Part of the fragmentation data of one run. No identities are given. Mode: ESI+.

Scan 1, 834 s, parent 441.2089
# Mass;RelativeIntensity
116.071;31
123.040;100
137.057;37
137.098;18
164.077;24
179.064;18
179.114;16
181.079;24
197.083;31
205.125;14
205.928;15
209.077;35
211.091;17
235.129;24
237.106;27
239.077;15
245.938;14
251.093;16
253.104;23
311.151;27
351.203;16
365.168;14
375.223;16
403.185;17
411.076;14
439.199;48
439.266;17
441.209;77

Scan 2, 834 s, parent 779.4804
# Mass;RelativeIntensity
153.051;11
170.980;10
175.134;8
183.047;8
267.125;11
297.938;9
321.214;9
339.195;12
355.189;15
455.340;11
468.278;10
481.225;10
497.221;16
503.225;8
555.398;12
557.296;9
631.443;9
647.288;8
653.480;72
654.492;22
775.395;12
775.459;37
776.457;38
776.537;13
777.394;13
777.470;58
777.579;19
779.478;100

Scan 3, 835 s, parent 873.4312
# Mass;RelativeIntensity
123.042;12
161.128;11
179.104;11
189.010;12
190.998;11
200.967;14
261.225;37
313.272;41
314.281;12
314.964;31
316.962;24
331.282;12
335.162;20
335.259;24
336.260;23
374.988;26
376.983;40
573.481;24
595.227;15
613.220;18
615.212;11
631.223;15
635.200;22
637.203;11
817.529;13
871.450;14
871.619;15
873.432;100

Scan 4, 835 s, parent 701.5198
# Mass;RelativeIntensity
97.042;7
107.087;9
121.060;18
179.067;10
194.129;7
195.062;11
232.813;9
239.237;8
268.999;7
332.208;8
343.178;9
379.751;9
387.256;7
425.287;7
492.369;7
525.346;9
558.231;12
575.505;100
576.508;40
577.525;22
616.423;9
698.368;7
698.495;9
698.619;9
699.335;16
699.423;11
699.476;28
699.579;15

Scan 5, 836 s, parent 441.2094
# Mass;RelativeIntensity
75.042;17
123.040;59
137.059;36
143.102;19
164.081;26
165.011;16
177.095;17
178.093;21
179.066;27
180.109;18
181.086;30
193.081;26
195.102;16
207.106;25
237.067;16
237.113;30
249.112;24
251.121;53
293.157;19
308.151;17
327.183;35
364.401;21
374.997;18
419.969;16
439.044;18
439.195;57
439.224;49
441.212;100

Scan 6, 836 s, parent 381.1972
# Mass;RelativeIntensity
113.071;7
121.063;5
123.044;9
137.055;13
151.036;5
177.089;5
178.090;5
181.071;10
187.038;7
201.088;6
209.077;8
215.034;7
229.084;6
235.164;5
237.111;6
243.103;7
251.139;6
256.135;10
257.081;23
271.103;8
295.131;7
313.145;100
314.128;5
314.156;6
323.189;5
379.173;35
379.206;16
379.244;8

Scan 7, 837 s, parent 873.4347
# Mass;RelativeIntensity
81.068;12
137.101;13
174.990;12
200.973;15
208.999;12
225.044;22
235.007;15
248.917;12
261.225;23
282.946;13
313.271;91
314.971;22
331.173;12
335.253;29
338.967;19
374.991;71
376.988;18
393.001;12
574.489;22
595.207;19
613.220;16
618.198;12
619.196;13
635.204;36
871.448;13
871.482;18
871.658;23
873.432;100

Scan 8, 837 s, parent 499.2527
# Mass;RelativeIntensity
80.021;16
97.065;21
112.858;20
123.048;17
123.084;30
124.048;31
137.054;18
163.070;20
169.044;17
171.095;17
179.108;32
195.100;57
223.090;29
237.112;73
247.937;18
251.127;19
265.137;29
273.077;18
293.191;19
296.123;19
367.181;23
425.202;22
439.233;16
465.217;24
497.240;86
497.277;100
497.348;31
499.255;72

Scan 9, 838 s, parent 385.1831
# Mass;RelativeIntensity
123.042;38
125.057;14
138.901;14
139.072;24
151.072;13
163.075;21
164.085;19
169.042;19
169.086;15
177.085;23
179.103;21
193.092;17
197.079;18
198.086;14
223.081;14
245.047;13
249.150;22
270.112;13
283.054;13
297.056;17
310.145;14
315.147;15
331.078;36
338.358;16
345.244;13
383.172;73
383.206;38
385.181;100

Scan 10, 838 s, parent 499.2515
# Mass;RelativeIntensity
113.130;17
123.041;63
137.053;35
163.080;19
167.013;16
169.041;18
181.084;31
190.896;19
196.068;24
219.134;16
221.111;20
223.095;20
237.079;17
237.112;24
239.130;17
240.081;17
270.192;19
280.127;21
291.163;18
293.164;18
295.147;29
353.170;23
369.194;25
496.126;17
497.231;68
497.275;100
497.316;21
499.250;90

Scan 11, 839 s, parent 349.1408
# Mass;RelativeIntensity
101.056;47
123.077;35
145.170;40
163.071;63
170.791;33
179.104;36
184.039;44
191.063;33
206.184;30
221.038;38
221.107;47
225.218;54
233.187;40
250.150;67
255.150;31
259.719;31
264.080;32
265.099;31
265.134;35
277.110;31
277.148;28
280.157;36
293.138;68
293.177;37
293.213;28
309.186;41
347.154;79
347.264;100

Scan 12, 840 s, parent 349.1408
# Mass;RelativeIntensity
83.011;52
97.069;55
123.036;42
129.055;29
137.057;100
149.054;38
169.092;39
179.071;48
179.133;45
181.888;24
188.050;42
197.094;48
206.128;50
209.078;41
235.089;24
243.134;44
291.012;27
291.115;47
293.133;98
303.102;44
318.185;21
347.096;44
347.143;68
347.175;36
347.185;48
347.226;89
347.260;86

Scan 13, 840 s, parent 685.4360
# Mass;RelativeIntensity
101.061;3
123.043;4
139.111;2
170.092;2
179.068;2
205.081;2
222.119;3
237.114;4
261.150;3
274.978;2
278.111;2
295.185;3
307.150;2
325.170;3
337.159;2
355.170;2
367.171;2
385.176;3
403.310;2
441.201;2
501.221;2
567.355;2
682.361;5
683.122;4
683.315;4
683.472;5
683.560;7
685.437;100

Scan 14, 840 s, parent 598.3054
# Mass;RelativeIntensity
123.039;29
135.073;15
165.027;14
209.079;28
211.096;15
221.071;13
223.091;19
249.146;16
259.095;14
297.182;14
345.237;14
407.213;18
423.207;17
436.192;13
447.218;21
454.177;14
459.216;22
510.232;14
535.294;18
538.273;18
561.301;41
561.784;18
561.810;15
595.303;48
595.569;16
596.314;13
596.607;20
598.297;100

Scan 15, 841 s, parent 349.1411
# Mass;RelativeIntensity
111.038;4
132.007;3
141.058;5
177.082;4
179.142;4
181.117;5
186.010;4
233.150;3
235.095;3
235.132;4
243.058;3
251.129;4
261.073;4
265.139;3
277.135;4
287.201;6
290.908;4
291.112;4
291.146;3
293.134;8
293.208;5
297.078;3
331.272;3
346.153;3
347.137;3
347.181;6
347.218;7
349.143;100

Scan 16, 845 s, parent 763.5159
# Mass;RelativeIntensity
101.070;100
102.071;2
104.071;7
104.105;5
123.041;3
125.024;2
148.995;12
343.174;2
495.267;2
555.363;2
596.469;2
617.454;4
633.434;3
635.461;2
663.407;2
664.339;4
743.463;12
744.467;4
745.036;2
760.481;4
761.341;3
761.469;22
761.594;2

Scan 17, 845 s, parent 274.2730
# Mass;RelativeIntensity
99.073;13
107.964;11
186.883;8
192.075;8
198.099;13
200.070;9
205.045;15
217.018;5
251.864;9
256.135;11
256.168;7
256.233;10
256.268;7
257.263;6
274.275;100

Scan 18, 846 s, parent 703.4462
# Mass;RelativeIntensity
99.043;16
135.121;18
155.114;15
207.096;17
231.087;20
236.131;16
248.178;16
302.205;22
309.167;28
313.278;15
321.196;27
327.077;26
371.110;27
405.266;16
409.224;21
447.223;16
495.268;41
551.329;51
553.886;24
575.511;35
576.507;51
578.511;16
607.385;20
607.417;17
642.150;18
663.448;36
701.415;100
701.545;22

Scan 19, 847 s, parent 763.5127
# Mass;RelativeIntensity
101.069;100
102.070;3
123.038;3
148.996;4
159.118;3
197.076;2
211.099;2
257.030;2
277.227;2
323.201;5
361.295;3
463.390;2
497.302;2
559.530;2
575.508;3
617.450;3
633.454;3
634.458;3
635.447;4
664.302;3
707.169;2
743.467;13
744.477;5
759.455;3
759.626;2
760.464;8
761.396;4
761.472;20

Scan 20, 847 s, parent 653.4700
# Mass;RelativeIntensity
133.084;6
193.082;10
195.099;9
215.086;6
233.114;6
241.130;6
255.026;6
256.201;8
265.138;10
269.155;7
282.278;8
299.329;7
311.073;6
311.150;10
383.176;6
437.181;6
537.530;7
538.535;6
598.309;6
639.585;6
650.275;6
650.431;7
650.527;6
650.569;8
651.331;16
651.367;9
651.429;10
653.472;100

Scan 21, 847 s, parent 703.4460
# Mass;RelativeIntensity
95.084;19
149.145;18
181.081;17
193.078;17
195.098;42
239.233;16
248.164;19
313.215;26
322.700;16
327.163;26
355.074;26
395.141;15
409.263;16
439.200;18
495.280;35
560.520;16
575.502;48
576.510;44
613.567;15
641.729;16
657.148;17
663.458;25
694.308;19
700.498;21
701.349;26
701.409;100
701.554;18
701.645;20

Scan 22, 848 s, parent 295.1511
# Mass;RelativeIntensity
115.968;8
122.032;7
122.948;12
123.042;23
123.081;6
129.981;6
166.059;6
177.093;12
178.981;7
179.068;21
179.103;6
195.104;18
198.128;7
220.104;6
223.096;13
233.118;8
235.119;6
237.075;5
237.109;16
238.214;6
248.999;11
253.005;6
256.264;6
280.112;5
293.131;9
293.185;13
293.249;6
295.152;100

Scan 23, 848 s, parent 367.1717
# Mass;RelativeIntensity
105.070;20
123.043;43
125.018;15
138.064;16
153.053;19
158.009;14
158.993;25
165.050;14
179.078;21
181.086;47
193.075;19
195.098;27
208.078;15
237.110;53
245.120;16
253.097;14
259.125;15
263.125;16
279.155;30
284.224;18
292.195;15
299.141;15
307.152;31
309.168;20
365.103;28
365.159;42
365.193;44
367.169;100

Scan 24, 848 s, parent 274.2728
# Mass;RelativeIntensity
106.084;5
107.916;6
115.072;6
160.031;4
172.075;3
190.087;4
214.122;7
217.089;4
228.121;4
230.247;6
256.126;5
256.260;5
274.277;100

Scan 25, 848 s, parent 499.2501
# Mass;RelativeIntensity
123.039;52
135.078;17
137.055;36
138.042;19
166.061;16
175.034;16
177.087;24
179.068;23
191.063;17
205.197;19
211.088;24
223.098;26
237.104;38
252.110;18
253.099;31
256.127;16
256.154;18
277.143;32
285.132;20
351.173;21
367.173;19
369.164;20
377.129;19
410.229;17
423.194;33
497.235;100
497.273;76
497.526;16

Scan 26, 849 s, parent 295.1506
# Mass;RelativeIntensity
80.950;8
88.995;6
91.051;10
97.061;7
104.048;8
111.074;6
115.962;6
119.955;11
123.038;6
156.980;6
158.966;8
165.911;10
177.091;15
179.067;18
183.131;6
195.096;18
197.044;6
210.049;9
221.075;8
221.121;8
235.057;8
235.124;7
237.107;35
239.131;10
267.175;6
293.129;18
293.169;18
295.151;100

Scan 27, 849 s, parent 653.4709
# Mass;RelativeIntensity
123.042;6
123.083;6
124.041;6
125.020;8
151.148;6
163.070;8
175.111;6
186.125;8
205.082;8
207.137;6
209.085;11
211.094;7
245.113;10
281.155;7
282.276;15
295.152;6
297.136;7
309.104;6
314.244;7
323.139;10
367.173;8
381.180;6
650.116;6
650.994;6
651.300;9
651.359;7
651.517;6
653.470;100

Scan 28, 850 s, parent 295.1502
# Mass;RelativeIntensity
85.025;4
97.102;12
135.079;14
158.961;14
160.034;13
160.109;5
165.077;10
179.065;29
193.083;12
195.103;29
197.013;12
201.123;15
205.084;10
207.097;8
209.073;8
221.107;17
236.132;12
237.110;100
238.110;10
252.072;9
256.262;14
283.142;18
290.273;6
293.128;19
293.167;27
295.152;65

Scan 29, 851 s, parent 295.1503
# Mass;RelativeIntensity
111.057;5
137.063;5
157.012;5
158.963;5
163.072;5
165.086;5
177.089;19
178.986;4
179.069;8
184.982;7
185.059;4
195.094;4
207.098;5
208.920;4
210.061;6
219.105;7
235.098;8
235.137;7
237.044;4
237.111;28
238.110;14
253.142;6
256.265;5
274.982;4
279.157;4
283.039;4
293.139;30
295.150;100

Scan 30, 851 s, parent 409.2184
# Mass;RelativeIntensity
121.033;14
123.041;23
153.050;11
179.093;11
181.083;22
184.886;11
193.078;15
205.081;11
224.084;12
225.073;15
237.110;17
250.114;12
251.148;11
263.206;12
267.113;12
278.141;14
293.130;18
294.165;14
295.151;17
309.160;11
333.231;15
347.178;21
349.191;14
366.158;13
407.196;29
407.235;44
407.284;16
409.219;100

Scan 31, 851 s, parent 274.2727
# Mass;RelativeIntensity
88.074;4
106.095;5
107.968;4
113.060;4
160.032;2
161.085;2
172.073;5
188.091;5
202.086;8
209.069;3
220.103;4
224.109;7
226.081;6
227.021;4
227.087;4
228.099;4
256.123;6
256.264;8
269.880;6
274.276;100

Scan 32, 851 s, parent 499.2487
# Mass;RelativeIntensity
137.055;25
138.099;20
174.990;14
181.044;19
181.081;16
197.074;33
205.089;14
209.079;29
221.113;36
235.066;19
237.113;14
239.096;15
253.100;14
279.152;14
293.137;15
294.130;15
295.142;19
309.169;30
312.161;14
313.216;14
367.183;23
413.163;19
433.240;19
467.492;16
496.248;37
497.240;90
497.340;15
499.247;100

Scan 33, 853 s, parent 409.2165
# Mass;RelativeIntensity
82.941;19
121.096;20
123.038;34
123.078;32
123.113;25
125.018;23
150.095;26
177.084;33
179.144;19
191.138;23
192.074;21
221.112;42
225.072;22
237.110;43
251.128;49
264.125;21
265.102;28
281.098;21
293.134;39
294.143;21
305.268;20
345.232;23
349.164;48
351.219;23
353.162;30
407.158;27
407.203;100
407.236;62

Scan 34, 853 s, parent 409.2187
# Mass;RelativeIntensity
82.945;13
99.045;12
121.061;12
123.039;26
179.070;33
184.981;19
185.887;15
189.053;16
193.082;18
195.101;16
209.076;25
215.055;13
237.112;26
295.145;18
324.144;12
333.181;13
335.143;12
336.189;13
337.175;14
343.973;12
351.180;31
371.215;13
389.189;19
389.268;17
407.163;26
407.203;47
407.242;24
409.218;100

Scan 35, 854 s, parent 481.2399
# Mass;RelativeIntensity
123.043;50
124.047;30
137.055;38
149.136;31
165.050;24
179.062;29
189.040;29
205.083;32
209.081;40
226.941;25
233.130;28
235.137;27
237.107;61
239.087;25
262.148;26
281.156;27
305.063;27
307.117;45
311.146;33
323.159;27
356.222;25
387.201;29
421.220;47
423.159;24
439.323;30
441.113;29
478.258;25
479.216;100

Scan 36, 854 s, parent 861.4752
# Mass;RelativeIntensity
193.123;2
195.093;2
203.117;2
223.093;2
270.983;2
286.981;3
288.994;4
302.271;1
323.191;3
329.027;11
353.199;2
405.183;2
459.247;1
577.218;1
582.531;2
583.248;14
584.254;5
605.236;11
606.236;5
639.493;2
640.500;3
685.464;2
703.146;1
857.671;4
858.175;2
858.674;2
859.676;2
861.474;100

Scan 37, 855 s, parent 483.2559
# Mass;RelativeIntensity
123.039;41
132.986;27
138.058;36
139.033;22
141.090;22
181.047;24
191.101;24
195.097;26
202.045;27
205.083;26
207.099;24
237.109;31
249.109;43
251.199;22
253.108;40
254.144;23
265.100;40
285.137;24
295.154;31
323.151;22
335.147;26
351.182;65
380.257;22
409.267;24
415.122;23
438.114;25
481.148;34
481.239;100

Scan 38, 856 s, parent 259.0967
# Mass;RelativeIntensity
90.976;4
128.063;2
131.050;1
145.064;2
159.072;1
171.071;2
173.080;2
183.080;2
186.987;2
189.048;3
199.072;2
201.054;5
202.088;2
203.034;1
205.050;4
213.052;2
217.049;12
217.081;3
218.044;2
219.067;2
227.068;11
228.073;3
229.050;21
243.060;9
244.071;5
245.070;2
245.726;2
259.097;100

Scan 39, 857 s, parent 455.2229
# Mass;RelativeIntensity
81.031;19
123.040;21
137.054;13
162.094;20
165.051;14
179.069;28
179.105;20
187.035;22
193.082;23
209.076;20
221.102;13
223.066;17
235.090;24
253.116;27
269.134;19
295.117;19
324.157;15
329.158;13
352.206;13
389.060;14
395.277;12
412.121;18
437.414;15
453.169;17
453.205;40
453.250;30
453.305;18
455.225;100

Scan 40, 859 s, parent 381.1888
# Mass;RelativeIntensity
121.067;23
123.042;82
137.056;33
177.085;19
179.070;19
181.086;49
195.099;18
199.101;19
209.074;33
215.052;18
223.084;21
235.132;25
237.113;54
245.083;19
251.120;27
257.131;22
259.078;18
267.115;19
291.188;24
295.166;21
313.059;19
313.141;84
321.128;50
321.170;28
379.168;28
379.210;43
379.256;22
381.186;100

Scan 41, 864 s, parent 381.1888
# Mass;RelativeIntensity
119.928;14
121.059;17
123.027;12
125.019;18
137.050;16
139.039;10
180.110;10
182.088;17
191.107;11
193.080;17
197.078;10
209.000;10
209.083;14
233.175;10
237.117;15
253.111;20
259.104;16
267.120;15
297.140;13
312.184;13
313.145;53
319.223;11
321.233;13
379.138;18
379.173;27
379.204;16
379.259;21
381.185;100

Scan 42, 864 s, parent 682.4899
# Mass;RelativeIntensity
107.084;6
179.134;6
184.053;6
223.176;5
249.113;5
251.121;10
261.181;6
262.151;9
268.121;6
270.097;5
293.167;7
297.226;5
309.143;6
331.263;8
335.183;7
370.348;6
401.173;5
440.950;5
463.211;6
551.343;7
560.539;7
570.275;6
613.327;9
616.504;7
680.345;6
680.385;6
680.472;7
682.488;100

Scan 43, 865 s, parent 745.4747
# Mass;RelativeIntensity
137.056;14
148.995;19
149.096;12
153.057;13
157.080;15
166.092;15
170.979;21
189.006;13
193.044;12
209.079;12
253.004;13
279.188;13
295.094;12
323.021;12
381.086;17
420.923;13
437.198;14
466.228;12
489.229;12
603.550;13
618.456;13
621.509;17
725.503;13
741.686;16
742.624;16
743.349;18
743.418;16
745.471;100

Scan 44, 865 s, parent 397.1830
# Mass;RelativeIntensity
81.028;13
90.975;31
123.041;27
137.058;28
149.058;12
167.063;18
179.103;19
181.074;15
191.068;21
196.978;13
197.081;13
209.081;40
223.087;23
234.164;16
235.127;16
237.112;21
237.145;13
249.923;13
281.067;16
309.197;13
319.217;15
335.176;19
337.132;16
395.111;32
395.173;58
395.205;36
395.280;13
397.184;100

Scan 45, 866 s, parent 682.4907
# Mass;RelativeIntensity
121.061;10
139.032;10
139.067;9
173.078;9
181.081;14
191.099;9
227.186;11
260.836;9
315.289;9
337.128;10
351.180;16
365.083;14
385.184;12
386.221;10
433.224;9
436.977;9
508.281;9
510.418;9
545.285;13
581.086;10
614.823;11
615.509;23
665.363;9
679.342;14
679.454;15
680.011;19
680.345;11
682.490;100

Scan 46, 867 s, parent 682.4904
# Mass;RelativeIntensity
81.035;12
107.047;9
123.043;20
125.020;8
179.072;8
229.099;8
233.122;8
237.101;9
259.168;8
295.145;8
311.149;11
323.136;15
340.178;8
349.166;8
387.261;7
417.288;8
450.925;8
479.239;9
495.273;9
535.298;10
556.494;8
580.329;10
615.497;61
617.490;13
663.457;9
679.360;12
679.456;15
682.492;100

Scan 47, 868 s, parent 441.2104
# Mass;RelativeIntensity
116.066;20
123.041;88
137.019;17
137.061;27
138.051;17
149.054;19
176.114;18
181.052;19
181.083;40
195.107;22
197.080;64
211.079;16
216.923;16
221.111;19
235.129;23
236.992;17
237.106;20
251.129;23
254.118;26
264.090;18
267.123;25
275.081;20
295.119;21
311.149;29
364.290;16
380.212;16
439.198;86
439.230;100

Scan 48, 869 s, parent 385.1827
# Mass;RelativeIntensity
80.933;14
80.948;24
123.044;35
147.118;16
150.061;13
173.111;13
175.109;13
179.068;19
181.094;18
183.062;47
193.082;26
197.080;36
207.061;16
213.101;13
215.008;18
237.178;15
243.174;13
253.161;13
255.120;20
256.122;16
269.135;20
295.113;13
295.148;24
319.109;15
383.130;26
383.166;52
383.207;67
385.182;100

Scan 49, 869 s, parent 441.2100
# Mass;RelativeIntensity
121.061;14
123.039;25
137.058;26
158.958;14
160.971;14
164.079;16
177.015;17
181.080;14
184.986;12
197.079;16
207.097;14
209.076;14
223.097;24
239.057;13
251.127;22
255.118;23
293.175;27
295.158;23
299.027;14
309.163;26
351.155;13
367.127;13
371.184;13
377.384;13
437.986;13
439.204;40
439.225;47
441.212;100

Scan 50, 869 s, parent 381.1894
# Mass;RelativeIntensity
107.968;17
109.062;14
123.041;14
135.066;14
163.073;23
181.072;16
181.080;19
183.060;18
184.978;23
193.085;14
209.076;24
210.081;21
231.140;15
237.105;24
244.838;14
249.111;17
251.132;28
257.075;21
313.144;73
314.161;14
319.149;15
323.152;19
325.140;24
333.083;15
364.254;14
379.210;36
379.237;30
381.186;100

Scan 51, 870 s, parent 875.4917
# Mass;RelativeIntensity
90.976;4
164.044;3
210.996;3
270.987;7
288.232;3
314.967;3
315.225;4
316.960;3
329.027;16
356.980;5
374.990;4
375.983;3
501.243;3
518.819;3
542.119;3
597.274;11
598.267;3
605.242;20
606.238;5
614.664;3
635.193;3
637.204;4
713.721;3
871.711;5
872.569;3
873.428;10
873.689;3
875.490;100

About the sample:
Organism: Citrus sinensis
MS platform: maXis 4G
Preparation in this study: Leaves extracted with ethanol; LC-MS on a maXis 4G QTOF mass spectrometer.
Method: maXis 4G LC-MS
Extract: ethanol
Material: leaf
Project: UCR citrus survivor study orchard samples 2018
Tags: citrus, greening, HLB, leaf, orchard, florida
